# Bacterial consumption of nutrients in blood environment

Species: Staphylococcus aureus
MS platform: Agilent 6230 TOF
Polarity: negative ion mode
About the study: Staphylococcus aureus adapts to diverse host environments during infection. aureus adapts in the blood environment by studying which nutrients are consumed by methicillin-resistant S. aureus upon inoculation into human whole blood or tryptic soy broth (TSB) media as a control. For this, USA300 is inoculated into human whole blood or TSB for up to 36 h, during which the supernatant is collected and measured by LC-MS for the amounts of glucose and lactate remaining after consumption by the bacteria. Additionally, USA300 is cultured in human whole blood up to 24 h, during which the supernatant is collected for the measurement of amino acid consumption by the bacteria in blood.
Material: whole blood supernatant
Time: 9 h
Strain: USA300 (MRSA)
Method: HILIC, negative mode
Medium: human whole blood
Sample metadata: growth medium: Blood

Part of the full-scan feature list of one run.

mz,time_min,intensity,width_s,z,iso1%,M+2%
625.281,2.41,7.0e3,9,-,-,-
560.268,2.43,9.0e3,11,-,-,-
728.793,2.44,2.3e4,15,-,-,-
133.933,2.44,2.2e4,9,-,-,-
130.945,2.44,1.5e4,21,-,-,-
548.814,2.44,1.1e4,18,-,-,-
669.982,2.44,1.0e4,9,-,-,-
393.109,2.44,9.1e3,8,-,-,-
233.945,2.44,8.2e3,18,-,-,-
272.924,2.44,7.9e3,6,-,-,-
264.944,2.46,1.3e4,12,-,-,-
567.099,2.46,7.9e3,7,-,-,-
1058.902,2.46,7.6e3,88,-,-,-
627.083,2.46,6.0e3,16,-,-,-
503.155,2.48,1.8e4,32,-,-,-
222.969,2.48,1.3e4,10,-,-,-
412.146,2.48,1.3e4,27,-,-,-
505.170,2.48,1.2e4,11,-,-,-
208.954,2.48,1.1e4,7,-,-,-
366.962,2.48,8.4e3,46,-,-,-
744.767,2.48,7.8e3,9,-,-,-
508.234,2.48,7.6e3,7,-,-,-
632.800,2.48,6.3e3,13,-,-,-
467.156,2.48,6.0e3,15,-,-,-
529.120,2.48,5.8e3,16,-,-,-
735.336,2.49,2.6e4,13,1,42,28
489.130,2.49,2.3e4,29,1,35,-
493.225,2.49,2.3e4,7,-,-,-
568.265,2.49,1.9e4,16,-,-,-
646.791,2.49,1.8e4,16,-,-,-
479.181,2.49,1.4e4,13,-,-,-
334.882,2.49,1.4e4,14,-,-,-
582.282,2.49,1.4e4,14,1,50,-
707.306,2.49,1.1e4,13,1,45,-
848.751,2.49,1.1e4,15,-,-,-
266.974,2.49,9.9e3,17,-,-,-
414.873,2.49,9.4e3,11,-,-,-
197.021,2.49,9.3e3,14,-,-,-
278.014,2.49,9.2e3,8,-,-,-
849.342,2.49,8.8e3,10,-,-,-
572.007,2.49,8.8e3,9,-,-,-
432.856,2.49,8.2e3,12,-,-,-
520.198,2.49,8.2e3,17,-,-,-
596.292,2.49,7.9e3,16,-,-,-
523.090,2.49,7.7e3,26,-,-,-
547.229,2.49,7.5e3,34,-,-,-
622.258,2.49,7.5e3,11,1,64,-
292.067,2.49,7.2e3,11,-,-,-
497.189,2.49,7.2e3,26,-,-,-
565.119,2.49,6.8e3,14,-,-,-
551.113,2.49,6.5e3,13,-,-,-
581.114,2.49,6.2e3,10,-,-,-
251.058,2.49,6.0e3,11,-,-,-
559.200,2.49,6.0e3,10,-,-,-
154.965,2.51,1.7e4,113,-,-,-
534.252,2.51,1.6e4,9,-,-,-
757.484,2.51,1.5e4,49,1,61,-
481.166,2.51,1.1e4,32,-,-,-
204.981,2.51,8.4e3,37,-,-,-
763.370,2.51,8.0e3,12,-,-,-
309.159,2.51,7.8e3,13,-,-,-
668.787,2.51,7.8e3,11,-,-,-
532.249,2.51,7.2e3,22,-,-,-
539.088,2.51,6.9e3,13,-,-,-
475.196,2.51,6.6e3,16,-,-,-
549.113,2.51,6.5e3,24,-,-,-
391.872,2.51,6.4e3,48,-,-,-
472.136,2.51,5.9e3,7,-,-,-
514.870,2.51,5.8e3,13,-,-,-
142.927,2.53,2.9e4,94,-,-,-
693.254,2.53,2.3e4,11,1,39,-
721.320,2.53,2.2e4,14,1,54,24
749.351,2.53,1.7e4,14,1,49,36
521.208,2.53,1.7e4,32,-,-,-
515.164,2.53,1.6e4,47,-,-,-
750.776,2.53,1.5e4,16,-,-,-
535.222,2.53,1.4e4,33,-,-,-
426.162,2.53,1.1e4,36,-,-,-
1067.928,2.53,1.1e4,110,-,-,-
509.074,2.53,9.0e3,25,-,-,-
766.752,2.53,8.5e3,15,-,-,-
436.281,2.53,8.4e3,9,-,-,-
435.164,2.53,7.1e3,19,-,-,-
238.919,2.53,6.1e3,11,-,-,-
772.503,2.54,1.9e4,52,-,-,-
441.104,2.54,1.8e4,16,-,-,-
652.798,2.54,1.7e4,16,-,-,-
312.057,2.54,1.4e4,11,-,-,-
569.260,2.54,1.2e4,21,-,-,-
250.057,2.54,1.1e4,9,-,-,-
252.911,2.54,1.0e4,27,-,-,-
595.276,2.54,9.5e3,10,-,-,-
504.158,2.54,9.1e3,20,-,-,-
765.212,2.54,8.6e3,11,-,-,-
787.519,2.54,6.8e3,52,-,-,-
546.266,2.54,6.8e3,10,-,-,-
1014.154,2.54,6.0e3,9,-,-,-
785.516,2.56,2.7e4,49,-,-,-
774.240,2.56,1.1e4,11,-,-,-
421.144,2.56,1.0e4,19,-,-,-
84.976,2.56,8.3e3,99,-,-,-
894.197,2.56,8.0e3,10,-,-,-
501.271,2.56,7.5e3,8,-,-,-
362.958,2.56,7.3e3,18,-,-,-
598.255,2.58,2.5e4,11,1,40,-
264.941,2.58,1.3e4,41,-,-,-
799.529,2.58,1.0e4,49,1,63,-
794.209,2.58,9.3e3,11,-,-,-
278.015,2.58,7.9e3,15,-,-,-
676.264,2.58,7.8e3,13,-,-,-
796.224,2.58,7.7e3,10,-,-,-
182.999,2.58,7.6e3,18,-,-,-
522.214,2.58,7.3e3,9,-,-,-
248.037,2.58,7.0e3,28,-,-,-
698.254,2.58,5.8e3,6,-,-,-
480.307,2.59,3.0e4,11,1,35,-
225.058,2.59,2.8e4,7,-,-,-
277.033,2.59,1.8e4,15,-,-,-
500.275,2.59,1.6e4,11,-,-,-
477.233,2.59,1.1e4,6,-,-,-
773.505,2.59,8.6e3,51,-,-,-
696.234,2.59,7.2e3,8,-,-,-
492.232,2.59,7.2e3,8,-,-,-
267.052,2.59,6.9e3,11,-,-,-
243.021,2.59,6.8e3,29,-,-,-
187.941,2.59,6.5e3,31,-,-,-
1063.934,2.59,6.5e3,52,-,-,-
516.170,2.59,6.4e3,17,-,-,-
674.780,2.59,6.2e3,6,-,-,-
283.135,2.59,5.9e3,9,-,-,-
892.182,2.59,5.9e3,8,-,-,-
576.269,2.61,3.2e4,11,1,36,-
491.232,2.61,2.1e4,28,1,28,-
505.234,2.61,1.8e4,9,1,30,-
786.519,2.61,1.5e4,50,-,-,-
212.965,2.61,1.4e4,11,-,-,-
502.148,2.61,1.3e4,23,-,-,-
232.935,2.61,1.3e4,110,-,-,-
600.268,2.61,8.2e3,11,-,-,-
772.226,2.61,8.1e3,9,-,-,-
251.061,2.61,6.9e3,11,-,-,-
674.250,2.61,6.4e3,8,-,-,-
795.243,2.61,6.3e3,19,-,-,-
478.291,2.63,2.8e4,12,1,31,-
755.832,2.63,9.4e3,15,-,-,-
393.114,2.63,7.5e3,11,-,-,-
700.198,2.63,6.9e3,18,-,-,-
218.966,2.63,6.7e3,18,-,-,-
635.873,2.64,1.4e4,14,-,-,-
242.050,2.64,8.8e3,6,-,-,-
515.916,2.64,7.7e3,10,-,-,-
777.814,2.64,6.8e3,13,-,-,-
504.164,2.64,6.2e3,11,-,-,-
284.045,2.64,6.1e3,21,-,-,-
537.895,2.66,3.0e4,15,-,-,-
657.855,2.66,1.8e4,15,-,-,-
673.834,2.66,7.6e3,9,-,-,-
532.254,2.66,7.5e3,10,-,-,-
603.297,2.66,6.4e3,7,-,-,-
574.254,2.68,3.1e4,14,1,31,-
319.960,2.68,1.9e4,13,-,-,-
187.006,2.68,1.3e4,27,-,-,-
498.117,2.68,6.4e3,11,-,-,-
662.910,2.69,2.2e4,9,-,-,-
347.002,2.69,1.3e4,9,-,-,-
472.013,2.69,9.6e3,6,-,-,-
271.006,2.69,8.4e3,9,-,-,-
476.275,2.71,2.9e4,13,-,-,-
439.918,2.71,2.6e4,13,-,-,-
341.942,2.71,2.2e4,12,-,-,-
243.965,2.71,1.7e4,15,-,-,-
564.934,2.71,1.7e4,9,-,-,-
390.880,2.71,1.6e4,7,-,-,-
436.182,2.71,1.5e4,11,-,-,-
450.197,2.71,1.4e4,10,-,-,-
466.957,2.71,1.4e4,8,-,-,-
223.985,2.71,1.3e4,6,-,-,-
126.002,2.71,1.3e4,10,-,-,-
586.913,2.71,8.1e3,8,-,-,-
368.978,2.71,7.3e3,6,-,-,-
296.039,2.71,6.9e3,7,-,-,-
782.870,2.71,6.7e3,9,-,-,-
542.157,2.71,6.7e3,11,-,-,-
254.034,2.71,6.2e3,14,-,-,-
464.212,2.71,6.1e3,6,-,-,-
452.276,2.73,2.2e4,12,1,28,-
243.967,2.73,1.6e4,12,-,-,-
559.877,2.73,1.4e4,14,-,-,-
684.890,2.73,1.2e4,9,-,-,-
461.901,2.73,1.2e4,12,-,-,-
137.965,2.73,9.7e3,114,-,-,-
466.127,2.73,9.5e3,10,-,-,-
363.926,2.73,6.8e3,8,-,-,-
833.514,2.73,5.9e3,50,-,-,-
550.253,2.74,2.4e4,15,1,37,-
422.160,2.74,6.7e3,13,-,-,-
342.046,2.74,5.8e3,44,-,-,-
431.209,2.76,9.0e3,42,-,-,-
235.991,2.76,7.4e3,18,-,-,-
445.223,2.76,7.2e3,61,-,-,-
485.144,2.78,1.6e4,54,-,-,-
488.133,2.78,1.5e4,45,-,-,-
439.169,2.78,1.3e4,20,-,-,-
679.837,2.78,7.7e3,12,-,-,-
648.260,2.78,6.6e3,7,-,-,-
302.021,2.78,5.8e3,16,-,-,-
480.147,2.79,1.1e4,9,-,-,-
625.290,2.79,7.9e3,20,-,-,-
126.981,2.79,6.0e3,11,-,-,-
581.859,2.79,6.0e3,11,-,-,-
133.941,2.81,2.5e4,11,-,-,-
473.115,2.81,2.1e4,43,1,34,-
597.159,2.81,1.9e4,15,1,31,-
1053.877,2.81,1.1e4,103,-,-,-
272.919,2.81,1.1e4,25,-,-,-
363.116,2.81,1.1e4,14,-,-,-
562.287,2.81,1.0e4,7,-,-,-
464.311,2.81,8.2e3,9,-,-,-
362.949,2.81,6.6e3,11,-,-,-
465.176,2.81,5.9e3,12,-,-,-
499.168,2.83,1.8e4,16,1,34,-
502.154,2.83,1.3e4,22,-,-,-
483.165,2.83,1.2e4,35,-,-,-
639.301,2.83,1.1e4,39,1,49,-
373.055,2.83,1.0e4,8,-,-,-
839.162,2.83,9.9e3,11,-,-,-
548.814,2.83,8.6e3,23,-,-,-
367.109,2.83,7.6e3,22,-,-,-
741.188,2.83,7.3e3,14,-,-,-
516.194,2.83,7.3e3,9,-,-,-
573.226,2.83,7.3e3,16,-,-,-
643.212,2.83,6.9e3,9,-,-,-
421.141,2.83,6.7e3,14,-,-,-
719.206,2.83,6.5e3,9,-,-,-
309.157,2.84,8.6e3,7,-,-,-
256.916,2.84,7.7e3,21,-,-,-
498.106,2.84,7.2e3,21,-,-,-
296.048,2.84,6.3e3,7,-,-,-
174.975,2.84,6.0e3,9,-,-,-
196.925,2.86,2.7e4,22,-,-,-
681.316,2.86,2.4e4,13,1,48,-
652.798,2.86,1.7e4,30,2,106,-
439.087,2.86,1.6e4,46,-,-,-
476.218,2.86,1.4e4,8,-,-,-
282.976,2.86,8.5e3,13,-,-,-
477.230,2.86,8.2e3,6,-,-,-
671.039,2.86,8.2e3,12,-,-,-
178.937,2.86,7.5e3,40,-,-,-
428.858,2.86,7.3e3,18,-,-,-
511.063,2.86,7.1e3,11,-,-,-
294.918,2.86,6.2e3,9,-,-,-
156.921,2.86,6.1e3,15,-,-,-
646.791,2.86,5.9e3,13,-,-,-
667.303,2.88,3.0e4,14,1,41,-
681.314,2.88,2.5e4,9,1,47,-
62.988,2.88,2.5e4,96,-,-,-
401.127,2.88,1.7e4,13,-,-,-
469.140,2.88,1.5e4,46,1,34,-
378.238,2.88,1.2e4,14,-,-,-
750.776,2.88,1.1e4,23,-,-,-
455.116,2.88,1.0e4,26,-,-,-
180.839,2.88,9.9e3,89,-,-,-
274.899,2.88,9.9e3,27,-,-,-
252.996,2.88,9.6e3,13,-,-,-
493.203,2.88,7.3e3,9,-,-,-
551.081,2.89,2.2e4,12,-,-,-
524.268,2.89,1.2e4,6,-,-,-
378.241,2.89,1.2e4,12,-,-,-
695.331,2.89,8.6e3,14,1,59,-
235.987,2.89,7.1e3,10,-,-,-
242.045,2.89,7.0e3,5,-,-,-
389.124,2.89,6.4e3,9,-,-,-
352.881,2.89,6.4e3,13,-,-,-
450.840,2.89,5.9e3,9,-,-,-
256.912,2.91,6.5e3,19,-,-,-
641.295,2.91,6.2e3,21,-,-,-
418.116,2.93,1.9e4,12,-,-,-
669.314,2.93,1.1e4,34,1,46,-
683.327,2.93,7.5e3,36,-,-,-
535.233,2.93,7.3e3,14,-,-,-
587.245,2.93,6.8e3,11,-,-,-
553.263,2.93,6.6e3,6,-,-,-
279.060,2.93,6.1e3,7,-,-,-
665.317,2.93,6.0e3,8,-,-,-
434.862,2.94,2.0e4,35,-,-,-
886.550,2.94,1.2e4,65,1,45,-
534.255,2.94,1.2e4,11,-,-,-
436.281,2.94,1.1e4,9,-,-,-
208.946,2.94,1.1e4,9,-,-,-
655.301,2.94,1.1e4,44,1,49,-
116.951,2.94,1.0e4,35,-,-,-
451.125,2.94,8.9e3,9,-,-,-
587.250,2.94,8.5e3,16,-,-,-
668.773,2.94,8.2e3,26,-,-,-
635.057,2.94,7.4e3,107,-,-,-
570.797,2.94,6.4e3,23,-,-,-
208.016,2.94,6.4e3,12,-,-,-
554.822,2.96,1.6e4,38,-,-,-
456.845,2.96,1.2e4,45,-,-,-
455.121,2.96,8.2e3,18,-,-,-
373.063,2.96,7.8e3,10,-,-,-
314.167,2.96,7.8e3,77,-,-,-
317.029,2.96,6.5e3,8,-,-,-
351.060,2.96,6.4e3,16,-,-,-
312.058,2.98,1.1e4,15,-,-,-
576.803,2.98,9.5e3,42,-,-,-
251.063,2.98,8.4e3,14,-,-,-
270.928,2.98,8.1e3,19,-,-,-
380.254,2.98,6.3e3,8,-,-,-
417.199,2.98,6.0e3,65,-,-,-
250.058,2.99,1.4e4,12,-,-,-
265.037,2.99,7.3e3,7,-,-,-
529.109,2.99,7.1e3,17,-,-,-
328.184,2.99,6.3e3,40,-,-,-
164.007,2.99,6.2e3,11,-,-,-
885.547,3.01,1.9e4,74,-,-,-
336.886,3.01,1.5e4,54,-,-,-
193.026,3.01,1.3e4,12,-,-,-
674.780,3.01,9.9e3,33,-,-,-
1037.993,3.01,9.2e3,18,-,-,-
997.639,3.01,9.2e3,57,-,-,-
235.981,3.01,9.1e3,8,-,-,-
540.268,3.01,7.8e3,10,-,-,-
772.756,3.01,7.3e3,26,-,-,-
526.264,3.01,6.1e3,13,-,-,-
1011.653,3.03,2.3e4,53,1,73,36
500.275,3.03,2.1e4,10,1,37,-
204.983,3.03,8.9e3,9,-,-,-
175.035,3.03,7.0e3,9,-,-,-
599.270,3.03,6.3e3,10,-,-,-
600.273,3.03,6.2e3,11,-,-,-
578.285,3.04,2.6e4,11,1,30,-
598.254,3.04,1.8e4,13,-,-,-
353.208,3.04,9.0e3,6,-,-,-
309.154,3.04,8.5e3,17,-,-,-
505.245,3.06,1.6e4,15,1,36,-
243.044,3.06,7.0e3,4,-,-,-
848.704,3.06,6.7e3,29,-,-,-
161.912,3.06,6.6e3,86,-,-,-
1021.596,3.08,1.1e4,10,-,-,-
274.893,3.08,1.1e4,11,-,-,-
223.039,3.08,6.2e3,9,-,-,-
478.291,3.09,3.1e4,9,1,30,-
576.268,3.09,2.3e4,13,1,37,-
183.022,3.09,8.7e3,16,-,-,-
265.041,3.09,7.9e3,32,-,-,-
1039.680,3.09,7.0e3,46,1,73,-
138.885,3.09,6.8e3,11,-,-,-
225.059,3.11,2.9e4,12,-,-,-
107.992,3.11,2.3e4,95,-,-,-
417.075,3.11,2.1e4,95,-,-,-
1025.668,3.11,1.7e4,54,1,76,44
174.953,3.11,9.8e3,14,-,-,-
178.937,3.11,8.4e3,7,-,-,-
696.227,3.11,7.2e3,10,-,-,-
175.032,3.11,7.1e3,12,-,-,-
696.763,3.11,6.7e3,37,-,-,-
492.237,3.11,6.0e3,16,-,-,-
505.322,3.11,6.0e3,27,-,-,-
195.041,3.13,1.3e4,48,-,-,-
847.694,3.13,9.2e3,38,-,-,-
861.548,3.13,6.8e3,71,-,-,-
296.053,3.13,6.0e3,15,-,-,-
394.844,3.14,1.1e4,67,-,-,-
204.979,3.14,8.5e3,6,-,-,-
283.133,3.14,7.1e3,76,-,-,-
998.641,3.14,7.0e3,53,-,-,-
596.237,3.14,6.4e3,10,-,-,-
190.024,3.14,5.9e3,7,-,-,-
694.220,3.14,5.9e3,7,-,-,-
574.254,3.16,2.1e4,12,1,39,-
193.023,3.16,1.2e4,33,-,-,-
861.708,3.16,8.8e3,41,-,-,-
151.873,3.16,8.8e3,59,-,-,-
240.006,3.16,8.7e3,24,-,-,-
161.002,3.16,8.4e3,34,-,-,-
218.965,3.16,7.9e3,33,-,-,-
173.998,3.16,6.1e3,27,-,-,-
141.923,3.18,7.9e3,126,-,-,-
369.112,3.18,7.5e3,8,-,-,-
550.253,3.21,1.8e4,12,1,34,-
252.908,3.21,1.4e4,70,-,-,-
235.090,3.21,1.1e4,33,-,-,-
201.801,3.21,1.0e4,48,-,-,-
514.802,3.21,6.9e3,56,-,-,-
253.039,3.21,6.8e3,10,-,-,-
309.984,3.21,6.3e3,11,-,-,-
72.993,3.21,5.9e3,83,-,-,-
452.277,3.23,2.6e4,12,1,28,-
160.970,3.23,1.5e4,87,-,-,-
204.984,3.23,9.0e3,11,-,-,-
272.915,3.23,8.2e3,13,-,-,-
387.109,3.23,7.0e3,27,-,-,-
284.047,3.23,6.5e3,17,-,-,-
572.239,3.23,6.2e3,7,-,-,-
187.008,3.23,6.1e3,5,-,-,-
274.896,3.26,9.8e3,19,-,-,-
212.014,3.26,9.3e3,15,-,-,-
138.888,3.26,8.5e3,33,-,-,-
139.010,3.26,6.8e3,14,-,-,-
